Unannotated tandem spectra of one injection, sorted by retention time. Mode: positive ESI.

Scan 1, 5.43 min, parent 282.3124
282.315 (1000)
234.104 (106)
176.120 (97)
167.066 (87)
265.183 (87)
168.102 (80)
167.033 (79)
125.128 (77)
151.111 (77)
228.060 (77)
240.200 (77)
183.030 (73)
262.806 (73)
222.177 (66)
205.127 (65)
153.089 (61)
203.952 (61)
215.985 (61)

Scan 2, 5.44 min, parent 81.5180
79.018 (1000)
79.517 (556)
79.145 (195)

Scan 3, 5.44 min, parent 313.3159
313.320 (1000)
268.264 (488)
137.100 (263)
234.108 (228)
173.114 (225)
295.223 (211)
111.043 (205)
107.086 (193)
161.088 (193)
245.164 (193)
119.082 (190)
122.015 (181)
155.123 (178)
279.233 (175)
268.307 (172)
114.090 (170)
141.124 (170)
211.206 (167)

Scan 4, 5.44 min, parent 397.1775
333.143 (1000)
351.148 (1000)
395.240 (500)
251.162 (495)
315.131 (495)
369.160 (430)
138.060 (355)
287.072 (345)
266.202 (340)
317.113 (325)
251.036 (320)
352.146 (320)
163.072 (305)
391.201 (305)
315.061 (295)
339.090 (290)
149.097 (285)
159.954 (285)

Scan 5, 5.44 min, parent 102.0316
79.017 (1000)
88.021 (777)
97.027 (546)
79.000 (189)
91.031 (180)
100.026 (180)
92.078 (71)
88.092 (51)
89.908 (43)
79.092 (29)

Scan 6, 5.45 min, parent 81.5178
79.016 (1000)

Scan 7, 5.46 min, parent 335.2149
313.107 (1000)
220.183 (907)
248.162 (907)
313.156 (907)
319.268 (907)
251.190 (891)
322.155 (891)
297.178 (875)
131.031 (844)
153.094 (844)
195.022 (829)
178.070 (766)
311.152 (703)
333.146 (703)
221.111 (688)
263.110 (688)
289.130 (688)
298.040 (688)

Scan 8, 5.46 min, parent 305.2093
284.177 (1000)
305.207 (973)
220.058 (932)
245.130 (852)
287.160 (852)
111.073 (838)
111.113 (824)
178.083 (757)
245.080 (757)
289.255 (743)
199.112 (717)
97.097 (703)
151.040 (703)
283.114 (676)
246.069 (648)
271.206 (648)
250.053 (635)
137.131 (622)

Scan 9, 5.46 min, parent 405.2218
405.220 (1000)
122.020 (552)
403.249 (413)
398.676 (291)
351.195 (283)
269.116 (274)
373.111 (274)
374.242 (274)
370.229 (261)
372.099 (261)
248.099 (257)
364.135 (257)
328.163 (252)
284.156 (248)
334.128 (248)
95.050 (244)
316.104 (244)
363.235 (244)

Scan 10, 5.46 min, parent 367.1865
367.188 (1000)
365.194 (741)
327.194 (409)
365.132 (393)
365.261 (324)
365.220 (275)
254.120 (271)
163.065 (263)
171.010 (255)
193.101 (255)
342.146 (255)
155.103 (235)
284.136 (235)
133.098 (227)
185.107 (227)
359.184 (223)
147.113 (219)
176.879 (219)

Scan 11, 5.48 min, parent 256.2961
256.299 (1000)
183.168 (133)
203.112 (82)
240.227 (68)
218.211 (65)
109.093 (63)
194.111 (59)
237.215 (59)
115.066 (58)
76.037 (55)
237.141 (54)
247.836 (52)
236.131 (51)
235.092 (50)
81.877 (49)
125.105 (48)
205.096 (48)
220.877 (45)

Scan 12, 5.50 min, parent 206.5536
195.049 (1000)
105.033 (538)
178.999 (279)
186.044 (268)
106.036 (190)
204.055 (184)
197.009 (171)
160.992 (127)
196.052 (122)
184.185 (119)
205.013 (109)
189.950 (103)
143.997 (98)
115.039 (94)
185.026 (92)
182.990 (84)
198.016 (83)
198.047 (71)

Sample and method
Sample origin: Homo sapiens
Instrument: maXis
Extract: ethanol-water (1:1)
Time: 4 months after first collection (Time2)
Method: maXis Impact, ESI positive
Material: hand skin swab
Data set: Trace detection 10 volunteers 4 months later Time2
